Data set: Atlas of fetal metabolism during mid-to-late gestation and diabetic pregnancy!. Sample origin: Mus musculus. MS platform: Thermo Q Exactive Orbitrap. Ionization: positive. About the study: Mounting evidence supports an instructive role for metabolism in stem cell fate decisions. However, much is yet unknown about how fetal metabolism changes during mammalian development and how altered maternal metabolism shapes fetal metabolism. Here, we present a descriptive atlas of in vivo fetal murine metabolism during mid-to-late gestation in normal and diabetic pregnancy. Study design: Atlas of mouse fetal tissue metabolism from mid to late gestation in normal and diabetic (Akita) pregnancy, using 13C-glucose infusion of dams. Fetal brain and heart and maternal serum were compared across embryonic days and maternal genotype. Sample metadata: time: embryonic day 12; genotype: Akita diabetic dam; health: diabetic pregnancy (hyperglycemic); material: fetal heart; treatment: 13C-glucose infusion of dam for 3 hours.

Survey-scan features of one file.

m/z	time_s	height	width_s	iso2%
79.015	888	6.4e3	39	-
275.978	888	5.5e3	107	-
452.880	888	5.1e3	57	-
335.906	888	4.4e3	39	-
274.944	891	1.5e4	120	-
300.922	891	7.7e3	99	-
262.907	891	4.9e3	38	-
122.006	895	3.2e4	183	-
374.903	895	1.8e4	88	-
162.071	895	6.4e3	145	-
450.010	895	4.3e3	50	-
187.133	895	4.1e3	17	-
273.960	898	3.6e4	109	-
116.082	898	3.1e4	39	-
120.024	898	8.7e3	134	-
261.946	898	7.7e3	142	-
220.919	898	7.5e3	70	-
216.048	898	6.3e3	124	-
140.959	898	5.3e3	138	-
419.892	898	5.0e3	21	-
225.196	898	4.3e3	49	-
262.143	898	4.2e3	35	-
143.040	902	9.3e4	169	-
219.983	902	3.2e4	127	-
215.973	902	1.2e4	102	-
178.903	902	1.1e4	142	-
126.053	902	1.0e4	66	-
199.996	902	8.0e3	159	-
219.929	902	6.1e3	131	-
242.907	902	6.0e3	142	-
438.840	902	5.6e3	59	-
136.946	902	4.7e3	85	-
169.086	902	4.0e3	84	-
222.921	905	9.2e3	74	-
122.970	905	5.9e3	74	-
198.905	905	5.9e3	166	-
384.905	905	5.6e3	56	-
178.969	905	4.5e3	67	-
418.893	909	1.5e4	81	-
303.903	909	6.8e3	134	-
222.946	909	6.7e3	113	-
272.033	909	6.1e3	70	-
195.983	912	2.2e4	91	-
166.975	912	1.8e4	80	-
202.068	912	9.5e3	148	-
340.029	912	5.0e3	120	-
203.956	916	6.5e4	95	-
136.950	916	3.7e4	80	-
218.895	916	2.6e4	63	-
296.926	916	2.5e4	63	-
356.006	916	1.3e4	134	-
144.065	916	8.8e3	17	-
180.939	916	8.1e3	81	-
160.901	916	7.4e3	52	-
462.858	916	6.4e3	38	-
242.878	916	5.0e3	27	-
252.049	916	4.7e3	66	-
340.915	919	1.8e4	77	-
180.904	919	1.1e4	145	-
215.076	919	1.0e4	74	-
260.912	919	1.0e4	52	-
395.998	919	8.2e3	56	-
378.874	919	7.6e3	42	-
244.902	919	7.3e3	45	-
142.939	919	6.6e3	163	-
236.898	919	5.8e3	138	-
255.069	919	5.2e3	31	-
376.017	919	5.1e3	31	-
144.043	919	4.5e3	59	-
162.929	923	8.1e4	91	-
120.972	923	4.2e4	134	-
212.033	923	2.5e4	107	-
212.176	923	1.9e4	55	-
422.864	923	1.0e4	66	-
196.967	923	1.0e4	88	-
260.880	923	9.8e3	42	-
212.052	923	8.5e3	14	-
266.914	923	8.4e3	52	-
306.928	923	8.3e3	48	-
240.919	923	6.6e3	49	-
524.857	923	6.3e3	28	-
214.939	923	5.8e3	38	-
79.041	923	5.8e3	27	-
343.895	923	5.2e3	45	-
200.894	923	4.2e3	28	-
186.944	926	8.1e4	52	14
256.059	926	5.3e4	84	-
218.949	926	3.3e4	48	-
362.897	926	1.8e4	41	-
406.887	926	1.5e4	41	-
238.898	926	1.2e4	77	-
164.921	926	7.5e3	66	-
326.851	926	6.6e3	28	-
198.962	926	5.4e3	45	-
264.933	926	5.2e3	17	-
302.868	926	4.5e3	35	-
185.154	926	4.5e3	21	-
202.922	930	1.7e5	52	-
164.930	930	8.5e4	52	-
186.912	930	3.8e4	38	-
296.051	930	2.6e4	52	-
340.041	930	1.7e4	48	-
262.938	930	1.1e4	41	-
328.910	930	1.0e4	38	-
280.911	930	1.0e4	34	-
188.027	930	7.9e3	48	-
324.859	930	7.5e3	28	-
384.879	930	6.6e3	27	-
246.923	930	4.9e3	35	-
328.884	930	4.8e3	17	-
268.893	933	1.1e5	34	-
140.971	933	6.3e4	44	-
226.936	933	5.9e4	41	-
206.943	933	4.5e4	34	-
226.904	933	3.7e4	34	-
362.023	933	2.2e4	38	-
228.951	933	1.9e4	72	-
184.961	933	1.7e4	45	-
204.922	933	1.6e4	41	-
424.023	933	1.1e4	34	-
284.920	933	1.1e4	31	-
310.912	933	1.0e4	31	-
306.902	933	9.2e3	24	-
248.912	933	8.0e3	27	-
450.851	933	7.1e3	17	-
332.893	933	5.8e3	14	-
308.885	936	6.0e4	31	-
484.895	936	5.2e4	21	-
292.908	936	5.2e4	31	-
374.857	936	4.6e4	24	-
358.880	936	3.2e4	24	-
180.964	936	2.9e4	34	-
414.849	936	2.9e4	21	-
250.933	936	2.7e4	31	-
398.872	936	2.5e4	21	-
266.897	936	2.5e4	24	-
464.844	936	2.3e4	24	-
402.015	936	1.8e4	27	-
480.821	936	1.5e4	21	-
352.875	936	1.3e4	20	-
440.827	936	1.2e4	17	-
530.814	936	1.1e4	17	-
418.846	936	1.0e4	14	-
270.894	936	9.6e3	24	-
334.864	936	8.5e3	20	-
438.859	936	7.5e3	13	-
252.025	936	7.3e3	38	-
529.987	936	6.6e3	31	-
584.841	936	6.1e3	17	-
201.112	936	5.7e3	176	-
312.907	940	3.1e4	20	-
378.879	940	2.4e4	20	-
546.792	940	2.0e4	20	-
444.851	940	1.8e4	17	-
356.897	940	1.7e4	20	-
286.928	940	1.6e4	20	-
570.809	940	1.1e4	13	-
440.879	940	1.0e4	17	-
506.851	940	9.8e3	13	-
484.843	940	8.3e3	13	-
550.813	940	7.9e3	17	-
528.830	940	6.4e3	38	-
592.828	946	6.2e4	30	-
601.847	946	4.8e4	27	-
579.865	946	3.2e4	24	-
612.837	946	2.8e4	20	-
675.340	946	1.9e4	14	-
528.855	946	1.9e4	24	-
517.864	946	1.7e4	24	-
539.846	946	1.5e4	20	-
749.801	946	1.5e4	17	-
549.868	946	1.3e4	30	-
497.855	946	1.2e4	17	-
706.339	946	1.2e4	17	-
896.287	946	1.0e4	14	-
506.874	946	8.1e3	17	-
462.146	946	7.4e3	151	-
632.847	950	2.2e5	30	-
716.829	950	2.0e5	30	-
570.846	950	1.3e5	30	-
446.846	950	1.3e5	30	-
884.794	950	1.2e5	24	-
654.829	950	1.2e5	30	-
674.838	950	8.0e4	24	-
968.776	950	7.7e4	24	-
758.820	950	7.6e4	24	-
738.811	950	7.5e4	27	-
842.803	950	6.5e4	20	-
727.820	950	6.3e4	24	-
822.793	950	6.2e4	24	-
663.847	950	6.1e4	24	-
508.846	950	6.1e4	34	-
811.802	950	5.9e4	20	-
685.829	950	5.9e4	24	-
705.838	950	5.9e4	24	-
769.811	950	5.8e4	24	-
590.856	950	5.8e4	20	-
552.810	950	5.4e4	30	-
906.776	950	5.4e4	24	-
643.838	950	5.2e4	24	-
621.856	950	5.2e4	24	-
698.793	950	4.8e4	34	-
486.838	950	4.8e4	30	-
530.829	950	4.4e4	30	-
747.829	950	4.3e4	24	-
937.776	950	4.1e4	24	-
789.821	950	3.7e4	20	-
895.785	950	3.6e4	24	-
696.820	950	3.3e4	24	-
864.783	950	3.1e4	20	-
559.856	950	2.9e4	27	-
782.776	950	2.7e4	34	-
780.802	950	2.6e4	20	-
979.768	950	2.4e4	17	-
831.812	950	2.3e4	20	-
915.795	950	2.2e4	17	-
928.757	950	2.0e4	20	-
717.331	950	2.0e4	17	-
990.758	950	1.9e4	24	-
581.838	950	1.8e4	20	-
759.322	950	1.7e4	17	-
623.828	950	1.6e4	20	-
801.312	950	1.5e4	17	-
844.775	950	1.5e4	20	-
948.765	950	1.5e4	14	-
885.295	950	1.5e4	14	-
664.348	950	1.5e4	20	-
843.304	950	1.4e4	14	-
917.766	950	1.4e4	17	-
128.914	950	1.4e4	17	-
633.348	950	1.4e4	20	-
854.295	950	1.2e4	14	-
686.330	950	1.2e4	17	-
622.357	950	1.1e4	20	-
875.776	950	1.1e4	14	-
70.316	950	1.0e4	20	-
537.874	950	9.5e3	14	-
79.647	950	8.9e3	17	-
800.811	953	1.6e5	24	-
676.811	953	7.8e4	30	-
853.794	953	4.9e4	24	-
614.811	953	4.8e4	34	-
926.785	953	4.5e4	20	-
636.794	953	3.3e4	30	-
760.793	953	2.9e4	24	-
946.796	953	2.4e4	24	-
873.803	953	2.1e4	20	-
720.775	953	2.0e4	30	-
658.774	953	1.8e4	27	-
770.312	953	1.8e4	17	-
665.819	953	1.6e4	20	-
791.793	953	1.6e4	20	-
728.321	953	1.4e4	17	-
718.801	953	1.2e4	17	-
592.802	953	1.1e4	24	-
405.199	953	1.1e4	111	-
833.783	953	1.0e4	17	-
486.864	957	1.6e5	34	-
424.864	957	1.6e5	34	-
380.874	957	1.5e5	34	-
694.847	957	9.7e4	34	-
128.937	957	9.2e4	13	-
778.829	957	5.9e4	30	-
358.892	957	4.9e4	34	-
128.968	957	4.9e4	13	-
128.992	957	3.4e4	17	-
693.815	957	3.0e4	24	-
862.813	957	2.8e4	30	-
168.953	957	2.6e4	23	-
945.762	957	2.1e4	20	-
755.816	957	2.0e4	20	-
142.006	957	1.9e4	117	-
976.764	957	1.6e4	17	-
128.932	957	1.5e4	13	-
830.780	957	1.4e4	20	-
673.805	957	1.3e4	17	-
398.885	957	1.2e4	24	-
644.339	957	1.2e4	17	-
872.772	957	1.2e4	20	-
314.902	957	1.1e4	24	-
956.752	957	1.1e4	13	-
950.740	957	9.2e3	24	-
799.779	957	8.4e3	20	-
715.797	957	8.3e3	20	-
252.928	960	2.5e5	23	-
402.882	960	2.4e5	34	-
548.865	960	1.8e5	34	-
464.882	960	1.8e5	34	-
610.865	960	1.2e5	34	-
442.900	960	8.7e4	30	-
208.938	960	8.3e4	27	-
766.807	960	4.1e4	17	-
808.798	960	4.1e4	20	-
724.816	960	4.0e4	20	-
682.824	960	3.9e4	27	-
640.834	960	3.7e4	24	-
777.799	960	3.4e4	20	-
735.806	960	3.3e4	20	-
850.790	960	3.0e4	27	-
713.824	960	3.0e4	20	-
892.780	960	2.8e4	20	-
651.824	960	2.7e4	27	-
819.789	960	2.6e4	24	-
598.842	960	2.5e4	27	-
934.772	960	2.4e4	20	-
704.806	960	2.4e4	13	-
903.770	960	2.3e4	20	-
629.843	960	2.0e4	27	-
788.789	960	2.0e4	17	-
609.833	960	1.9e4	27	-
104.009	960	1.9e4	30	-
804.757	960	1.9e4	30	-
914.762	960	1.7e4	13	-
662.815	960	1.6e4	20	-
746.798	960	1.5e4	20	-
567.842	960	1.4e4	27	-
797.807	960	1.4e4	20	-
839.799	960	1.2e4	17	-
101.003	960	1.2e4	17	-
987.752	960	1.1e4	17	-
881.789	960	1.0e4	17	-
620.823	960	8.9e3	24	-
128.938	963	9.7e4	27	-
128.970	963	8.1e4	20	-
128.958	963	6.3e4	20	-
816.785	963	5.7e4	17	-
105.043	963	5.3e4	34	-
147.998	963	5.1e4	23	-
900.768	963	4.4e4	20	-
754.785	963	3.6e4	13	-
838.767	963	3.2e4	13	-
168.971	963	3.2e4	23	-
984.750	963	3.2e4	17	-
168.938	963	3.0e4	20	-
861.780	963	3.0e4	24	-
671.833	963	2.9e4	24	-
858.777	963	2.5e4	13	-
690.811	963	2.5e4	17	-
774.794	963	2.4e4	13	-
785.784	963	2.2e4	13	-
922.750	963	2.2e4	17	-
128.960	963	2.2e4	23	-
186.956	963	2.1e4	23	-
128.946	963	2.1e4	23	-
743.793	963	1.4e4	13	-
84.912	963	1.3e4	23	-
659.811	963	1.3e4	13	-
556.851	963	1.1e4	17	-
396.874	967	1.9e5	20	-
542.857	967	1.7e5	20	-
356.855	967	1.5e5	20	-
564.839	967	9.5e4	20	-
418.856	967	9.4e4	20	-
648.821	967	9.1e4	17	-
480.856	967	8.7e4	20	-
732.803	967	7.9e4	17	-
396.848	967	7.7e4	20	-
502.838	967	6.9e4	20	-
586.821	967	6.0e4	17	-
462.820	967	5.8e4	20	-
440.838	967	5.4e4	20	-
670.803	967	5.2e4	17	-
626.839	967	5.0e4	20	-
710.821	967	3.9e4	17	-
692.785	967	3.7e4	20	-
524.820	967	3.6e4	17	-
608.802	967	3.2e4	17	-
794.803	967	2.7e4	17	-
714.768	967	2.6e4	24	-
568.784	967	2.1e4	17	-
72.081	967	1.8e4	210	-
546.803	967	1.5e4	17	-
502.812	967	1.5e4	20	-
128.943	967	1.1e4	20	-
228.910	970	2.7e5	24	-
290.910	970	1.9e5	24	-
374.892	970	1.4e5	20	-
268.902	970	1.3e5	20	-
144.908	970	6.6e4	27	-
664.795	970	6.1e4	17	-
458.874	970	5.8e4	20	-
144.921	970	5.4e4	21	-
748.777	970	5.3e4	14	-
224.912	970	4.8e4	69	-
686.776	970	3.9e4	14	-
832.759	970	3.8e4	17	-
478.794	970	3.5e4	17	-
602.794	970	3.5e4	17	-
726.794	970	3.3e4	17	-
630.786	970	2.3e4	20	-
144.920	970	2.2e4	24	-
272.033	970	2.2e4	48	-
230.908	970	1.8e4	24	-
798.752	970	1.8e4	24	-
810.775	970	1.5e4	20	-
144.918	970	1.4e4	17	-
228.006	970	1.2e4	38	-
306.858	973	2.1e5	21	-
350.848	973	1.8e5	21	-
412.848	973	1.3e5	21	-
